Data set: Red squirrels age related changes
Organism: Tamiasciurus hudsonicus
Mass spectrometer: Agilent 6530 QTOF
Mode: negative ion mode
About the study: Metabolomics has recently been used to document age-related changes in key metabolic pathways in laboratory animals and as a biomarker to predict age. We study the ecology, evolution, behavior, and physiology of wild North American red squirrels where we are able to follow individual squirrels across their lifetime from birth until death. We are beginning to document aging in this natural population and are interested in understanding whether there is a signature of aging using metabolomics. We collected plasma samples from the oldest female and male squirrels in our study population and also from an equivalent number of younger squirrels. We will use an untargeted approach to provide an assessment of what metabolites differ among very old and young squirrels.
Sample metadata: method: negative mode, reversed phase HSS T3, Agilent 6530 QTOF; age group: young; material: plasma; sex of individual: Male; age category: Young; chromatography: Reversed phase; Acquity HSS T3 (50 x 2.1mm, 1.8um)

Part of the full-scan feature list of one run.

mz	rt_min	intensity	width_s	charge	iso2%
160.842	0.50	1.4e4	3	-	-
162.839	0.50	1.0e4	3	-	-
158.978	0.51	3.0e4	3	1	18
226.966	0.52	1.6e4	2	1	17
362.941	0.53	1.8e4	5	-	-
294.953	0.53	1.1e4	2	-	-
316.948	0.55	1.7e5	4	1	2
248.960	0.55	1.6e5	4	1	2
452.923	0.55	1.4e5	4	1	3
588.899	0.55	1.3e5	3	1	-
520.911	0.55	1.3e5	3	1	3
384.936	0.55	1.3e5	4	-	-
656.885	0.55	9.3e4	3	-	-
724.873	0.55	8.7e4	3	-	-
180.973	0.55	6.0e4	4	1	-
536.883	0.55	9.7e3	3	-	-
604.871	0.55	9.6e3	3	-	-
112.986	0.55	3.2e5	3	1	-
306.919	0.57	6.2e4	3	-	-
238.931	0.57	5.7e4	3	-	-
374.906	0.57	4.2e4	3	-	-
510.881	0.57	3.2e4	3	-	-
578.868	0.57	2.6e4	3	-	-
308.916	0.57	2.0e4	3	-	-
240.928	0.57	1.9e4	3	-	-
512.878	0.57	1.1e4	3	-	-
444.890	0.57	1.1e4	4	-	-
102.957	0.58	5.9e4	3	-	-
288.859	0.58	3.3e4	2	-	-
228.903	0.58	2.7e4	2	-	-
104.954	0.58	1.9e4	3	-	-
230.900	0.58	1.8e4	2	-	-
354.849	0.58	1.6e4	2	-	-
170.944	0.58	1.5e4	3	-	-
356.846	0.58	1.5e4	2	-	-
482.792	0.58	1.0e4	2	-	-
424.834	0.58	9.8e3	2	-	-
414.805	0.58	8.8e3	2	-	-
540.752	0.58	8.7e3	2	-	-
480.795	0.58	8.4e3	2	-	-
286.862	0.59	3.5e4	2	-	-
220.871	0.59	1.5e4	2	-	-
346.818	0.59	1.3e4	2	-	-
290.856	0.59	1.1e4	2	-	-
344.821	0.59	9.4e3	2	-	-
472.764	0.59	8.7e3	2	-	-
278.830	0.60	3.6e4	2	-	-
276.833	0.60	2.7e4	2	-	-
328.715	0.62	2.0e4	3	-	-
386.676	0.62	1.6e4	3	-	-
61.957	0.62	1.5e4	3	-	-
324.721	0.62	1.2e4	3	-	-
212.797	0.62	1.2e4	4	-	-
388.673	0.62	8.5e3	3	-	-
174.047	0.63	2.6e4	4	1	-
214.991	0.65	3.3e6	4	1	35
218.999	0.65	3.1e4	4	-	-
195.008	0.65	1.6e4	4	-	-
367.066	0.65	1.4e4	4	-	-
258.941	0.65	1.2e4	4	-	-
955.972	0.65	1.2e4	9	1	-
130.023	0.66	1.4e4	3	-	-
256.059	0.68	1.8e4	3	-	-
185.023	0.68	1.0e4	3	-	-
133.014	0.69	1.9e5	3	-	-
191.055	0.69	5.8e4	4	-	-
197.807	0.69	5.7e4	9	-	-
195.810	0.69	4.7e4	9	-	-
377.086	0.69	4.6e4	4	1	38
199.037	0.69	3.0e4	4	-	-
199.804	0.69	2.8e4	9	1	21
173.092	0.69	2.4e4	4	-	-
144.030	0.69	2.2e4	3	-	-
274.104	0.69	2.0e4	3	-	-
119.035	0.69	1.4e4	13	-	-
201.036	0.69	1.1e4	4	-	-
435.044	0.69	1.1e4	4	-	-
207.050	0.69	8.4e3	4	-	-
228.080	0.69	8.3e3	4	-	-
163.060	0.70	3.1e4	3	-	-
146.079	0.70	1.0e4	3	-	-
105.019	0.70	4.0e4	4	1	-
145.014	0.71	1.4e5	3	-	-
101.024	0.71	2.3e4	3	1	-
202.972	0.71	2.1e4	3	-	-
144.967	0.71	1.9e4	4	1	35
224.956	0.71	1.4e4	3	-	-
140.996	0.71	1.3e4	3	-	-
267.071	0.71	9.5e3	4	1	-
162.838	0.71	8.4e3	13	-	-
87.009	0.72	2.5e4	4	1	-
175.025	0.73	4.2e4	3	-	-
279.038	0.73	2.1e4	8	1	38
191.020	0.75	5.5e4	4	-	-
248.979	0.75	8.5e3	3	-	-
154.917	0.77	9.8e3	9	-	-
96.960	0.80	1.2e4	8	-	-
254.979	0.84	1.1e4	8	1	-
199.022	0.84	1.0e4	3	-	-
146.982	0.85	3.3e4	2	1	-
200.996	0.88	9.8e4	11	1	-
186.003	0.88	1.1e4	10	-	-
187.000	0.89	4.0e4	10	1	-
160.800	0.90	9.1e3	4	-	-
127.996	0.91	1.6e5	4	1	1
144.974	0.91	6.0e4	6	-	-
240.007	0.91	1.6e4	4	1	-
308.056	0.91	8.8e3	5	1	-
100.988	0.93	1.1e4	6	1	-
247.942	0.93	8.8e3	5	-	-
243.019	0.94	9.6e3	5	1	-
174.983	0.96	2.9e4	6	-	-
278.997	0.97	2.0e4	13	-	-
163.020	0.97	1.9e4	5	1	-
88.989	0.99	1.0e6	10	1	1
179.014	0.99	8.0e4	10	-	-
180.022	0.99	1.0e4	5	-	-
150.984	1.00	2.4e4	8	1	-
134.989	1.00	3.2e4	9	-	-
188.999	1.01	2.9e4	5	-	-
225.017	1.01	1.0e4	9	-	-
146.985	1.02	1.3e4	7	-	-
114.966	1.03	3.5e4	4	1	-
208.966	1.03	2.7e4	4	-	-
204.993	1.03	1.1e4	5	-	-
190.978	1.05	6.1e4	5	1	-
133.011	1.05	1.4e4	6	-	-
156.973	1.07	1.1e4	13	-	-
135.031	1.10	3.5e4	4	1	-
197.808	1.14	1.2e4	10	-	-
195.811	1.15	9.6e3	10	-	-
236.968	1.19	9.5e3	14	-	-
128.035	1.22	6.4e4	6	1	-
115.003	1.26	1.6e4	5	1	-
151.025	1.30	3.8e4	6	1	1
180.066	1.34	1.1e5	6	1	1
424.136	1.34	1.9e4	4	1	4
383.122	1.34	1.1e4	5	1	-
73.030	1.34	9.2e3	6	1	-
117.019	1.35	1.2e5	6	1	-
279.039	1.35	8.3e4	7	1	33
248.054	1.35	8.5e3	7	1	-
209.012	1.35	1.8e4	6	1	6
243.062	1.39	1.4e4	7	1	-
289.067	1.39	1.2e4	5	1	-
189.040	1.40	2.0e4	6	1	-
222.989	1.45	8.8e3	11	1	10
160.998	1.46	8.9e3	12	-	-
161.045	1.53	1.9e4	13	1	-
103.040	1.54	5.3e4	9	1	1
229.069	1.54	2.1e4	10	1	-
171.027	1.54	1.6e4	16	-	-
162.839	1.57	1.4e4	27	1	-
215.035	1.61	2.2e4	8	-	-
160.842	1.61	1.4e4	27	-	-
130.087	1.62	8.6e4	10	1	1
207.086	1.62	1.9e4	5	-	-
198.074	1.62	1.1e4	6	-	-
147.065	1.62	9.1e3	12	1	-
263.044	1.63	1.0e4	12	-	-
129.060	1.71	7.0e4	10	-	-
371.120	1.81	1.1e4	8	1	-
303.050	1.87	6.8e4	7	1	32
557.137	1.87	2.4e4	5	1	8
365.041	1.87	2.1e4	8	1	8
96.960	1.87	1.7e4	12	-	-
325.032	1.87	1.1e4	14	1	35
267.074	1.88	4.6e5	7	1	2
535.155	1.88	1.2e5	4	1	5
335.061	1.88	2.5e4	8	1	-
387.023	1.88	1.1e4	13	1	-
145.050	2.14	2.4e4	6	1	-
142.051	2.21	2.0e4	5	1	-
115.040	2.35	8.7e4	12	-	-
215.033	2.50	8.4e3	4	-	-
232.059	2.56	2.3e4	9	1	2
188.986	2.57	4.4e5	7	1	5
164.071	2.57	2.1e5	7	1	1
351.132	2.57	1.1e4	7	1	-
117.056	2.59	1.4e4	7	1	-
136.991	2.90	1.2e4	10	1	8
117.056	3.07	2.3e4	7	-	-
172.991	3.13	5.3e4	7	-	-
461.094	3.18	1.1e4	9	1	7
218.103	3.38	5.7e4	7	1	1
185.043	3.59	9.8e3	6	1	-
461.094	3.60	2.3e4	5	1	6
117.056	3.61	2.0e5	6	1	-
253.119	3.62	9.8e3	4	-	-
145.051	3.67	5.8e4	7	1	1
203.083	3.68	3.8e5	6	1	40
407.173	3.68	9.8e4	5	1	80
239.059	3.68	3.0e4	6	1	70
429.154	3.68	2.8e4	6	1	85
411.163	3.68	1.6e4	5	1	5
261.041	3.69	1.5e4	8	1	67
271.070	3.70	1.7e4	9	1	38
181.050	3.92	4.5e4	7	1	-
254.081	3.94	2.9e4	4	1	34
218.104	3.95	2.1e4	4	1	-
203.002	3.99	1.6e4	11	1	7
409.927	4.05	1.2e4	11	-	-
285.062	4.10	9.1e5	10	1	2
571.132	4.10	6.9e5	5	1	6
593.113	4.10	6.4e4	8	1	11
307.044	4.10	3.6e4	12	-	-
901.163	4.10	1.0e4	8	1	21
160.842	4.16	9.6e3	5	-	-
162.839	4.16	8.4e3	5	1	37
190.054	4.18	9.1e3	6	-	-
269.067	4.35	1.1e5	8	1	2
337.054	4.35	1.0e4	8	1	-
197.042	4.47	1.2e4	10	1	-
129.056	4.48	2.5e5	9	1	1
242.997	4.74	3.2e4	13	1	7
313.093	4.87	1.8e4	6	1	-
197.043	4.88	1.4e4	10	1	-
129.056	4.89	3.8e5	9	1	1
330.096	4.92	9.9e3	6	1	-
178.051	4.92	2.0e5	5	1	1
160.842	4.94	8.7e3	12	1	90
121.029	5.07	1.4e4	5	1	-
137.024	5.17	1.4e4	6	1	-
194.996	5.46	1.1e4	5	1	-
137.037	5.47	3.3e4	5	1	-
297.064	5.47	1.2e4	4	1	-
205.024	5.47	1.9e4	6	1	-
131.071	5.66	3.0e4	5	1	-
299.077	5.76	4.1e4	6	1	3
192.066	5.76	1.7e4	5	1	-
212.979	5.77	3.8e4	17	1	-
168.989	5.77	2.6e4	17	1	-
250.072	5.84	1.4e4	6	1	-
165.019	5.89	6.8e4	7	1	2
131.071	6.32	1.2e4	6	1	-
361.129	6.50	2.4e4	5	1	5
131.071	6.56	2.1e4	5	1	-
165.055	6.67	4.4e4	5	1	-
345.134	6.74	2.3e4	5	1	4
199.007	7.18	1.1e4	18	-	-
165.055	7.24	6.2e4	5	1	1
211.061	7.24	1.4e4	5	1	-
172.097	7.33	1.1e4	5	1	-
345.135	7.55	8.2e4	5	1	3
165.032	7.65	1.3e4	6	1	-
112.986	7.76	1.6e4	270	-	-
145.043	7.80	9.0e3	5	1	-
206.082	7.88	1.2e4	5	-	-
295.082	8.00	4.5e4	5	1	3
245.093	8.11	1.4e4	5	1	6
137.024	8.41	3.6e4	7	1	-
202.108	8.41	9.1e3	6	1	-
173.081	8.45	1.0e4	5	1	-
507.974	8.63	1.3e4	7	1	36
816.142	8.64	1.2e4	7	-	-
239.144	8.65	9.6e3	6	-	-
691.278	8.66	2.2e6	4	1	12
345.135	8.66	1.5e6	7	1	3
713.260	8.66	2.0e5	6	1	10
691.501	8.66	1.7e5	3	1	8
381.112	8.67	1.3e5	7	1	34
505.976	8.68	1.3e4	7	-	-
818.140	8.68	8.9e3	7	1	25
413.122	8.71	3.8e4	10	1	-
403.093	8.72	1.1e4	6	-	-
204.066	8.77	1.1e4	5	1	-
311.092	8.80	2.8e4	6	1	4
236.093	8.90	1.2e4	5	1	-
382.151	9.07	3.5e4	5	-	-
383.132	9.07	3.2e4	5	1	30
347.151	9.08	2.4e5	5	1	3
695.308	9.08	3.6e4	4	1	13
415.138	9.08	1.8e4	5	1	6
309.077	9.58	1.0e4	6	1	-
179.035	10.67	4.7e4	5	1	2
473.145	10.71	1.4e4	5	1	5
349.106	10.86	1.1e4	5	1	34
359.135	10.86	1.0e4	5	1	-
425.146	10.93	1.9e4	5	1	6
187.097	10.95	4.2e4	5	1	2
159.102	11.92	9.9e3	5	1	-
389.124	12.07	1.2e4	5	1	4
441.213	12.10	1.0e4	5	1	8
427.161	12.27	3.8e4	5	1	6
157.086	12.27	1.1e4	9	-	-
385.187	13.17	9.0e3	5	1	6
537.235	13.20	8.9e3	5	1	8
159.102	13.28	3.8e4	6	1	1
411.239	13.55	9.0e3	5	1	8
395.163	13.59	1.2e4	5	1	37
405.193	13.59	8.3e3	5	1	-
407.208	14.03	1.4e5	5	1	6
397.179	14.03	7.3e4	6	1	34
667.334	14.66	9.5e3	5	1	11
451.198	14.69	7.8e4	5	1	5
221.081	14.81	8.7e3	5	1	-
614.331	14.81	1.6e4	8	-	-
614.332	15.06	1.3e4	9	-	-
229.145	15.21	7.4e4	5	1	-
297.132	15.21	8.6e3	5	1	-
360.239	15.32	9.3e3	6	1	-
453.213	15.50	5.1e4	5	1	6
467.192	15.71	1.1e4	5	1	-
547.219	15.73	1.0e4	5	1	8
453.214	15.76	1.4e5	5	1	5
521.200	15.76	9.3e3	6	1	-
253.144	15.93	1.7e4	5	1	3
453.214	15.96	1.0e5	5	1	5
242.176	16.00	1.7e4	5	1	-
185.118	16.06	4.0e4	5	1	1
307.061	16.07	3.5e4	23	1	-
469.208	16.08	7.0e4	5	1	6
545.203	16.16	3.4e4	5	1	8
549.235	16.39	8.3e4	5	1	7
571.216	16.39	9.4e3	5	1	10
513.187	16.50	9.5e3	7	1	44
455.230	16.51	6.9e5	5	1	5
911.466	16.51	7.5e4	4	1	15
523.216	16.51	3.3e4	6	1	8
535.255	16.51	1.1e4	5	1	7
933.447	16.52	1.6e4	4	1	21
547.219	16.85	2.4e4	5	1	8
455.229	16.92	8.0e4	5	1	5
329.234	16.95	1.4e4	6	1	4
343.176	17.00	3.3e4	5	1	3
594.305	17.34	1.1e4	6	1	-
309.171	17.47	8.5e3	5	1	9
594.305	17.47	1.2e4	9	1	-
187.134	17.49	4.7e4	5	1	2
194.082	17.53	5.3e4	6	1	2
293.176	17.57	1.3e4	5	1	-
594.306	17.71	9.3e3	5	1	-
249.149	17.79	1.5e4	5	1	-
594.305	17.93	6.2e4	5	1	-
559.219	17.93	1.5e4	5	1	9
584.276	17.93	9.2e3	5	1	44
541.338	18.03	1.4e4	5	1	8
594.306	18.08	6.2e4	5	1	-
584.276	18.08	9.3e3	5	1	44
596.321	18.16	2.7e4	6	1	7
285.126	18.24	9.7e3	19	-	-
498.290	18.32	9.0e3	9	1	-
594.305	18.50	1.0e4	5	1	-
582.272	18.53	2.3e4	12	1	-
561.234	18.55	1.3e4	5	1	9
514.286	18.57	7.7e5	9	1	9
435.204	18.58	6.9e5	6	1	4
871.414	18.58	1.1e5	4	1	14
471.180	18.58	3.5e4	5	1	34
503.190	18.58	2.6e4	6	1	7
972.476	18.58	1.6e4	5	1	23
893.395	18.58	1.3e4	5	1	18
535.129	18.58	1.1e4	5	1	-
578.355	18.99	1.4e4	6	1	7
541.339	19.08	3.0e4	4	1	6
531.310	19.08	8.8e3	4	1	38
435.203	19.28	1.1e4	5	1	7
416.302	19.39	2.8e4	5	1	5
437.219	19.43	1.0e6	6	1	4
875.446	19.43	2.7e5	4	1	15
473.196	19.43	6.0e4	5	1	34
505.206	19.43	4.1e4	7	1	7
897.426	19.43	3.6e4	4	1	16
537.144	19.43	2.2e4	4	1	13
495.177	19.44	1.3e4	7	1	36
215.165	19.61	1.3e4	4	1	-
578.310	19.67	1.5e4	5	1	-
525.344	19.68	1.2e5	4	1	7
515.315	19.68	2.9e4	5	1	36
309.207	19.73	9.1e3	10	-	-
311.223	19.73	9.0e3	5	1	-
411.203	19.81	1.5e4	5	1	-
578.310	19.86	1.9e4	8	1	-
351.087	19.88	9.6e3	5	1	-
375.203	19.89	1.7e4	6	1	-
580.326	19.98	2.1e4	5	1	7
347.208	20.02	2.1e4	5	1	4
525.345	20.03	7.6e5	5	1	6
515.316	20.03	1.4e5	5	1	34
995.661	20.03	4.5e4	5	1	52
578.311	20.11	1.4e4	5	1	-
309.207	20.14	4.9e4	5	1	-
580.326	20.15	8.4e3	5	1	-
437.218	20.19	1.3e4	5	1	6
498.290	20.20	7.9e4	10	1	10
311.223	20.25	2.2e4	5	1	-
580.326	20.28	1.0e4	4	1	-
611.381	20.34	1.1e4	5	1	10
313.239	20.39	2.0e4	4	1	-
385.224	20.42	5.3e4	5	1	5
809.433	20.51	9.0e3	5	1	16
397.224	20.53	3.1e4	5	1	4
498.290	20.61	1.9e4	11	1	10
580.326	20.61	9.2e3	5	1	-
335.223	20.68	1.0e4	5	1	4
543.167	20.74	2.9e4	5	1	8
315.254	20.88	1.2e4	4	1	4
389.219	20.95	1.6e4	5	1	-
445.296	20.96	1.1e4	4	1	6
399.239	21.17	1.4e4	4	1	8
